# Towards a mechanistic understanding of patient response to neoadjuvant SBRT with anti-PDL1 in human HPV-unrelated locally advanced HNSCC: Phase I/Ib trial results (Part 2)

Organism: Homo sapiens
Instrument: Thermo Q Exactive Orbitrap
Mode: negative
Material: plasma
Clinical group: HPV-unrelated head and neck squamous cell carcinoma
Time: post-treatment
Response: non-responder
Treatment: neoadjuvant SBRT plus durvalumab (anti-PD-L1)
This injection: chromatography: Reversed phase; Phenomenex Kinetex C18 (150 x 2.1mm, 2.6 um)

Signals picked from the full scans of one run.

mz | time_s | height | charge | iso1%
197.807 | 8 | 2.3e5 | 1 | 3
347.003 | 33 | 8.8e6 | - | -
348.998 | 33 | 3.0e6 | 1 | 13
344.005 | 33 | 6.3e5 | - | -
258.016 | 33 | 3.8e5 | - | -
302.005 | 33 | 2.2e5 | - | -
677.040 | 33 | 1.9e5 | - | -
348.000 | 33 | 5.3e6 | - | -
639.093 | 33 | 1.4e6 | - | -
345.003 | 33 | 1.4e6 | 1 | 10
173.995 | 33 | 1.2e6 | - | -
641.090 | 33 | 6.9e5 | - | -
637.091 | 33 | 3.6e5 | - | -
96.958 | 33 | 3.3e5 | - | -
252.067 | 33 | 2.7e5 | - | -
605.157 | 33 | 2.5e5 | - | -
88.037 | 33 | 2.3e5 | - | -
171.498 | 33 | 2.0e5 | - | -
290.077 | 33 | 1.9e5 | - | -
173.496 | 34 | 1.1e6 | - | -
640.092 | 34 | 9.5e5 | - | -
100.998 | 34 | 4.2e5 | - | -
268.081 | 34 | 2.4e5 | - | -
114.055 | 34 | 1.2e6 | - | -
100.039 | 34 | 3.6e5 | - | -
932.184 | 34 | 2.8e5 | 1 | 66
931.184 | 34 | 2.7e5 | - | -
636.085 | 34 | 7.4e5 | - | -
86.023 | 34 | 7.2e5 | - | -
224.072 | 34 | 2.4e5 | - | -
88.038 | 35 | 6.2e5 | - | -
391.009 | 35 | 2.9e5 | - | -
642.092 | 35 | 2.4e5 | 1 | 48
605.141 | 35 | 1.1e6 | 1 | 38
914.215 | 35 | 9.6e5 | - | -
581.157 | 35 | 3.3e5 | - | -
129.066 | 35 | 2.9e5 | - | -
145.037 | 36 | 1.6e8 | 1 | 2
145.538 | 36 | 1.8e7 | - | -
583.174 | 36 | 1.4e7 | 1 | 26
123.543 | 36 | 4.9e6 | - | -
114.055 | 36 | 3.5e6 | - | -
272.065 | 36 | 3.3e6 | - | -
86.023 | 36 | 2.4e6 | - | -
116.034 | 36 | 1.7e6 | - | -
100.039 | 36 | 1.1e6 | - | -
144.085 | 36 | 6.3e5 | - | -
173.092 | 36 | 4.7e5 | - | -
246.085 | 36 | 3.1e5 | - | -
291.494 | 36 | 5.0e5 | - | -
187.071 | 37 | 6.9e6 | 1 | 7
913.212 | 37 | 2.3e6 | - | -
171.076 | 37 | 6.6e5 | - | -
87.030 | 37 | 6.3e5 | - | -
290.674 | 37 | 5.4e5 | - | -
72.896 | 37 | 3.4e5 | - | -
228.075 | 37 | 2.8e5 | - | -
115.062 | 37 | 1.9e5 | - | -
291.083 | 37 | 1.6e9 | 1 | 11
123.042 | 37 | 5.5e7 | 1 | 1
389.050 | 37 | 1.2e7 | 1 | 10
143.081 | 37 | 9.2e6 | - | -
261.073 | 37 | 6.8e6 | 1 | 10
247.093 | 37 | 5.4e6 | 1 | 9
621.121 | 37 | 4.5e6 | 1 | 22
273.073 | 37 | 4.0e6 | 1 | 12
101.047 | 37 | 3.5e6 | - | -
114.055 | 37 | 3.4e6 | - | -
158.105 | 37 | 3.2e6 | - | -
201.087 | 37 | 2.5e6 | 1 | 9
157.097 | 37 | 2.3e6 | 1 | 9
158.045 | 37 | 2.1e6 | - | -
289.068 | 37 | 1.8e6 | - | -
159.113 | 37 | 1.7e6 | - | -
88.039 | 37 | 1.5e6 | - | -
202.095 | 37 | 1.3e6 | - | -
405.028 | 37 | 1.2e6 | - | -
203.103 | 37 | 1.1e6 | - | -
935.190 | 37 | 8.9e5 | - | -
897.240 | 37 | 8.3e5 | 1 | 30
659.068 | 37 | 8.2e5 | - | -
75.007 | 37 | 7.3e5 | - | -
291.497 | 37 | 6.6e5 | - | -
330.095 | 37 | 6.5e5 | - | -
351.998 | 37 | 6.0e5 | - | -
217.082 | 37 | 5.7e5 | - | -
254.993 | 37 | 4.9e5 | - | -
189.087 | 37 | 4.1e5 | - | -
245.077 | 37 | 3.9e5 | - | -
94.039 | 37 | 3.6e5 | - | -
214.003 | 37 | 3.6e5 | - | -
72.992 | 37 | 3.4e5 | - | -
160.024 | 37 | 3.3e5 | - | -
952.160 | 37 | 2.8e5 | - | -
124.050 | 37 | 1.8e5 | - | -
164.010 | 37 | 3.1e8 | 2 | 11
329.030 | 37 | 9.7e7 | 1 | 10
313.053 | 37 | 4.5e7 | 1 | 19
191.019 | 37 | 3.7e7 | 1 | 7
156.022 | 37 | 3.2e7 | 2 | 15
